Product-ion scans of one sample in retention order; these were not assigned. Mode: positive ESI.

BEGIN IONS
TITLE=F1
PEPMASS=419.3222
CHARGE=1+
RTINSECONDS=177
57.0710 49
71.0867 100
85.1025 54
86.0976 5
127.1503 3
149.0257 77
END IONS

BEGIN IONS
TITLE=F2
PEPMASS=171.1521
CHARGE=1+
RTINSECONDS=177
55.0553 29
72.0455 100
83.0868 31
84.0458 4
89.0723 86
89.9411 16
107.0878 4
130.9682 15
148.9790 18
171.1518 92
END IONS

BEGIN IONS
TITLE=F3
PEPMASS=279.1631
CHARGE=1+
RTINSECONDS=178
57.0709 8
121.0300 4
149.0254 100
201.0496 12
219.0599 15
END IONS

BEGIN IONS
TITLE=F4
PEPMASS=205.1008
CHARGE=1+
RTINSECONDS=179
118.0668 37
132.0826 9
142.0673 4
143.0749 4
144.0829 18
146.0621 88
149.0258 3
159.0940 8
170.0625 6
188.0733 100
END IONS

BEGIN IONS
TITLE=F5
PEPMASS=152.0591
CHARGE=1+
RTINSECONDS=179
59.0503 4
106.0666 3
107.0505 3
110.0365 10
128.0474 3
135.0321 16
152.0590 100
END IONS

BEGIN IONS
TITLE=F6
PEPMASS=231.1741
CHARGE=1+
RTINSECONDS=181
55.0553 7
69.0709 6
72.0819 100
86.0977 86
119.0538 3
132.1041 6
178.9029 3
185.1678 6
231.1739 10
END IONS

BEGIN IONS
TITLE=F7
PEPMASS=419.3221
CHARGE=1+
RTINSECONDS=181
57.0710 43
70.0662 3
71.0866 100
85.1025 43
121.0302 3
127.1498 7
149.0257 79
161.9337 3
END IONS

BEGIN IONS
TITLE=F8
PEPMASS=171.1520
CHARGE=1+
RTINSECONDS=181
55.0554 26
69.0709 5
71.9303 5
72.0455 100
83.0867 37
89.0723 95
89.9413 12
130.9686 17
148.9797 18
171.1518 95
END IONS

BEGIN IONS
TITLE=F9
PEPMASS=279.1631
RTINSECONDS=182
57.0708 6
81.0710 3
121.0302 3
149.0253 100
201.0489 13
219.0592 15
END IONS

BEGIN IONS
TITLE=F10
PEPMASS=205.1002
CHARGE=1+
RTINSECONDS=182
118.0669 41
130.0669 4
132.0827 10
143.0753 5
144.0831 20
146.0623 95
149.0255 7
159.0940 10
170.0629 6
188.0735 100
END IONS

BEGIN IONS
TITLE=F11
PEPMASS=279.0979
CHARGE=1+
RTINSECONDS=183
57.0710 5
121.0303 4
149.0257 100
201.0495 12
219.0606 13
279.0973 38
END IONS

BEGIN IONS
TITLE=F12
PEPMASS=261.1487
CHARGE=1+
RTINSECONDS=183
69.0709 7
84.0457 59
86.0977 100
130.0514 11
132.1041 56
197.1307 4
198.1156 7
243.1369 6
244.1220 8
261.1485 16
END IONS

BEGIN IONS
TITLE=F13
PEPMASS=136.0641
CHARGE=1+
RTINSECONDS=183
91.0556 40
94.0665 2
118.0670 12
119.0370 6
119.0508 3
136.0638 100
END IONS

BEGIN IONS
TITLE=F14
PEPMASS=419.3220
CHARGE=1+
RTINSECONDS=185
57.0710 48
71.0866 100
85.1025 53
86.0977 6
127.1500 5
149.0255 83
165.9690 3
END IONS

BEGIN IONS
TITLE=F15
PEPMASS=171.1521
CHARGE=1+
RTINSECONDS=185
55.0553 25
71.9304 4
72.0455 97
83.0868 32
86.0975 4
89.0723 100
89.9410 16
130.9683 19
148.9793 18
171.1517 100
END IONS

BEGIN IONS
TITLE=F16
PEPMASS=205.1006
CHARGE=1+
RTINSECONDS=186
118.0670 41
132.0828 9
142.0672 4
143.0750 4
144.0830 18
146.0623 98
149.0257 8
159.0939 9
170.0624 6
188.0735 100
END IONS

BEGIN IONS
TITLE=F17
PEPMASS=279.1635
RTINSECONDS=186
57.0709 6
121.0302 4
149.0255 100
173.0538 3
201.0493 13
219.0601 14
END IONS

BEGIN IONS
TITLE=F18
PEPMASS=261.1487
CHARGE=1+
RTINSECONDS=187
69.0710 9
84.0457 57
86.0977 100
130.0517 10
132.1039 59
197.1315 6
198.1161 10
243.1372 6
244.1219 8
261.1487 15
END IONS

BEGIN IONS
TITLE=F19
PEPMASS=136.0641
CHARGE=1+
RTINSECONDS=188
65.0398 1
74.0692 1
76.0612 1
76.9343 1
91.0556 34
118.0669 16
119.0370 5
119.0508 3
124.0011 1
136.0639 100
END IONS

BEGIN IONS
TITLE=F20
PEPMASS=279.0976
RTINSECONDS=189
57.0710 7
121.0301 4
149.0255 100
201.0493 11
219.0604 14
279.0972 40
END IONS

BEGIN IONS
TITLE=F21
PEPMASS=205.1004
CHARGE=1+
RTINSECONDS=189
118.0670 42
132.0829 10
142.0673 3
143.0754 4
144.0831 20
146.0624 93
149.0258 9
159.0943 9
170.0629 8
188.0736 100
END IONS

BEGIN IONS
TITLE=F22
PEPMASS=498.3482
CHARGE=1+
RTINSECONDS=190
69.0711 9
70.0663 96
86.0977 100
116.0724 8
140.0840 14
175.1210 16
239.1640 7
318.9265 7
370.0242 8
498.3472 66
END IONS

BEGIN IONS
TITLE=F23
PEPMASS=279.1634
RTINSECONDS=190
57.0709 4
121.0303 5
149.0256 100
201.0495 10
219.0601 17
END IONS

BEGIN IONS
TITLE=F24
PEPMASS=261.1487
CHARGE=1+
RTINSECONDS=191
56.0506 4
84.0456 56
86.0976 100
130.0517 10
132.1039 50
197.1310 5
198.1147 8
243.1376 8
244.1212 7
261.1482 16
END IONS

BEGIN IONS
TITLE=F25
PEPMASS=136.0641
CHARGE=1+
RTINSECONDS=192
74.0691 1
91.0556 36
94.0414 2
94.0665 2
118.0668 15
119.0369 4
119.0514 3
129.0690 1
136.0639 100
END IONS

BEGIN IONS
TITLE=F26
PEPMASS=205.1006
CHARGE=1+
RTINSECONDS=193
118.0669 46
132.0828 9
142.0672 4
143.0750 6
144.0829 19
146.0623 100
149.0255 12
159.0943 8
170.0626 6
188.0735 100
END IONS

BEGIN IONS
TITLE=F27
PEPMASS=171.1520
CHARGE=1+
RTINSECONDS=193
55.0554 27
69.0711 5
72.0455 100
83.0867 24
89.0723 85
89.9412 9
111.0823 5
130.9682 11
148.9789 16
171.1518 87
END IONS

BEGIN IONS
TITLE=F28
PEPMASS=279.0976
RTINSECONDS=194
57.0710 7
121.0302 3
149.0256 100
173.0548 4
201.0495 11
219.0602 16
279.0972 47
END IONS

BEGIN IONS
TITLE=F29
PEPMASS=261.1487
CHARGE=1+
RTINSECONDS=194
84.0457 58
86.0977 100
130.0520 10
132.1039 59
142.0521 3
169.0888 3
198.1154 10
244.1216 10
261.1482 23
END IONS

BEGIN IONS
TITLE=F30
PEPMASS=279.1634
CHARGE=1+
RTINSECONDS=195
57.0710 6
121.0302 4
149.0256 100
201.0492 13
219.0603 19
END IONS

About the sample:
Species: Mus musculus
Instrument: Q Exactive
Study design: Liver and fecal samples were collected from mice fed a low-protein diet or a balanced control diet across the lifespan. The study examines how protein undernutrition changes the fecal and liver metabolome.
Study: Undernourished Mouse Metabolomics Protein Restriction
